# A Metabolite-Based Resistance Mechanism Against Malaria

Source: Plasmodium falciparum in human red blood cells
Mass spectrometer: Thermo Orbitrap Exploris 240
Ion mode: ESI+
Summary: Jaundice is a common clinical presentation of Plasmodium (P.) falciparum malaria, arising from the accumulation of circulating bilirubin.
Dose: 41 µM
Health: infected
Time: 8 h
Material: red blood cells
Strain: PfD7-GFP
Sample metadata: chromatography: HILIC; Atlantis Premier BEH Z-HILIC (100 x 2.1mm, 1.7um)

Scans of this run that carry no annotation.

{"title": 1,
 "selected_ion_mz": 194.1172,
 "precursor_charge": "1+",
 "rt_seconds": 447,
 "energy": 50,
 "msms": [[135.0439,100],[194.1173,53],[58.0650,30],[107.0491,29]]}

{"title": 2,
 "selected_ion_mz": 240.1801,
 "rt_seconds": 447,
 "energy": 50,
 "msms": [[58.0652,100],[74.1494,87],[57.5469,78]]}

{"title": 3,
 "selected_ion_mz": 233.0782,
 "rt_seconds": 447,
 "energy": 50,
 "msms": [[130.9213,100],[184.7784,90],[94.6695,88]]}

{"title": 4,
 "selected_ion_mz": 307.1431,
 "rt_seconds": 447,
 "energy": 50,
 "msms": [[261.1377,100],[224.8277,68],[90.9499,64],[123.8937,60]]}

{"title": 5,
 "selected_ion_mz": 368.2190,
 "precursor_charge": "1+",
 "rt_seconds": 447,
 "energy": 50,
 "msms": [[153.9317,100],[145.1302,89],[184.9160,85],[115.9275,76]]}

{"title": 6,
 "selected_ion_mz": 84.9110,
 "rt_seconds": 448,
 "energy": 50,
 "msms": [[84.9111,100],[73.8926,1]]}

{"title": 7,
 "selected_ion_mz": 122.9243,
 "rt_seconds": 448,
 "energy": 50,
 "msms": [[76.0940,100],[80.0494,42],[59.0679,16],[70.0780,13]]}

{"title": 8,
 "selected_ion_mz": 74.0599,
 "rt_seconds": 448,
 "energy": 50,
 "msms": [[46.0650,100],[74.0599,6]]}

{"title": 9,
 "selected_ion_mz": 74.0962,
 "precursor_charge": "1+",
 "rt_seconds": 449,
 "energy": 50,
 "msms": [[74.0963,100],[46.0650,11]]}

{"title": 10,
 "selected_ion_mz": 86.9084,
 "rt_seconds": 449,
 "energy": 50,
 "msms": [[86.9085,100],[40.8711,2],[50.6071,2],[71.0737,2],[49.1401,2]]}

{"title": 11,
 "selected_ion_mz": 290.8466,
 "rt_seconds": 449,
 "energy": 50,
 "msms": [[122.9242,100],[68.4346,10],[201.2178,9],[148.3773,9],[187.6664,9],[193.1268,9],[65.4825,8],[88.6064,8],[77.6783,8],[89.4087,8]]}

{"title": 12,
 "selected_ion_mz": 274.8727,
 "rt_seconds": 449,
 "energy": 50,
 "msms": [[122.9248,100],[116.9586,37],[98.5667,33],[97.2429,32],[71.8253,32]]}
